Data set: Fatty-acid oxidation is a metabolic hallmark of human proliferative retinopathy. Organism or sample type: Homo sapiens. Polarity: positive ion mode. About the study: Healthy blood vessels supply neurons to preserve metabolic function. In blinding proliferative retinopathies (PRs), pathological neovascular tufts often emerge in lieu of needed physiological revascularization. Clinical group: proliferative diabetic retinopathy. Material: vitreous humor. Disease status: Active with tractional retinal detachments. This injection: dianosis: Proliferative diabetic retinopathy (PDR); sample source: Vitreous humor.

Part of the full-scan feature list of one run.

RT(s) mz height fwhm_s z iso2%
147 156.138 1.7e5 2 - -
147 221.190 1.6e5 2 - -
147 263.237 1.6e5 2 - -
147 266.152 1.6e5 2 - -
147 253.162 1.5e5 3 - -
147 209.117 1.5e5 13 - -
147 111.117 1.5e5 3 - -
147 214.180 8.3e5 3 1 -
147 208.170 5.6e5 3 - -
147 213.077 5.2e5 3 - -
147 466.410 3.2e5 5 1 -
147 180.175 3.1e5 2 - -
147 147.117 2.8e5 4 - -
147 207.102 2.1e5 11 - -
147 289.249 2.0e5 2 - -
147 195.138 1.9e5 5 - -
147 227.164 1.7e5 4 - -
147 163.148 1.6e5 3 - -
147 179.143 1.5e5 3 - -
147 181.159 1.4e5 4 - -
148 200.164 2.0e6 3 1 -
148 231.072 7.7e5 4 - -
148 156.040 6.5e5 4 - -
148 183.138 3.9e5 3 - -
148 452.395 3.9e5 7 1 -
148 251.146 2.9e5 3 - -
148 165.127 2.4e5 4 - -
148 116.107 1.8e5 9 - -
148 212.165 1.9e6 4 1 -
148 85.065 1.7e5 7 - -
149 207.159 1.1e6 5 1 39
149 73.065 6.4e5 6 - -
149 218.154 4.9e5 3 1 -
149 230.175 4.5e5 3 - -
149 139.042 4.1e5 5 - -
149 131.107 2.7e5 5 - -
149 217.057 1.8e5 7 - -
150 85.076 4.6e5 3 - -
151 174.051 4.7e5 7 - -
151 223.115 3.5e5 5 1 -
151 438.379 3.4e5 9 1 -
151 198.149 1.5e6 5 1 -
151 181.122 2.4e5 8 - -
151 186.149 2.2e5 16 - -
152 210.061 2.1e5 16 - -
152 216.159 2.1e5 5 - -
152 366.067 2.0e6 12 - -
152 384.077 1.4e6 11 1 -
152 242.175 1.8e5 5 - -
152 345.181 1.5e5 7 - -
153 424.363 4.2e5 8 - -
153 383.093 2.0e5 12 - -
153 247.083 1.5e5 8 - -
154 189.066 7.3e5 7 1 -
154 307.202 3.4e5 9 1 -
154 174.040 3.5e5 18 - -
155 137.096 5.7e5 9 1 -
155 348.056 2.8e5 13 - -
155 205.043 8.5e5 30 - -
155 330.046 1.5e5 13 - -
155 361.176 1.5e5 12 - -
156 173.117 6.0e5 8 - -
156 192.050 5.6e5 16 - -
156 167.020 4.7e5 30 - -
156 123.080 3.4e5 5 - -
156 102.091 3.2e5 7 - -
156 184.133 2.8e5 8 - -
156 367.070 2.3e5 13 - -
156 127.112 2.1e5 18 - -
156 389.033 2.1e5 13 - -
156 185.050 1.9e5 54 - -
156 229.072 1.8e5 9 - -
157 181.053 7.8e5 10 - -
157 163.042 2.7e5 10 - -
157 142.025 4.2e5 9 - -
158 270.134 2.8e5 8 1 -
159 105.033 9.0e5 11 - -
159 142.044 2.6e5 31 - -
159 123.080 3.4e5 3 - -
160 469.197 1.9e5 14 1 -
160 232.118 1.6e5 16 - -
162 368.082 1.4e6 8 1 -
162 180.065 8.4e5 11 1 -
162 95.013 5.2e5 9 - -
162 373.038 3.6e5 6 - -
162 351.056 2.7e5 8 - -
162 216.196 1.7e5 7 - -
162 237.006 3.9e5 7 - -
162 349.120 1.7e5 9 - -
162 487.207 1.5e5 17 - -
163 177.039 1.9e6 10 - -
163 129.018 3.3e5 9 - -
163 298.274 2.6e5 7 - -
163 266.102 1.3e6 18 1 -
163 196.060 1.3e6 11 - -
163 273.168 6.6e5 9 1 -
163 188.128 5.1e5 10 1 -
163 124.112 3.0e5 9 - -
163 193.061 2.8e5 10 - -
163 199.168 2.0e5 7 - -
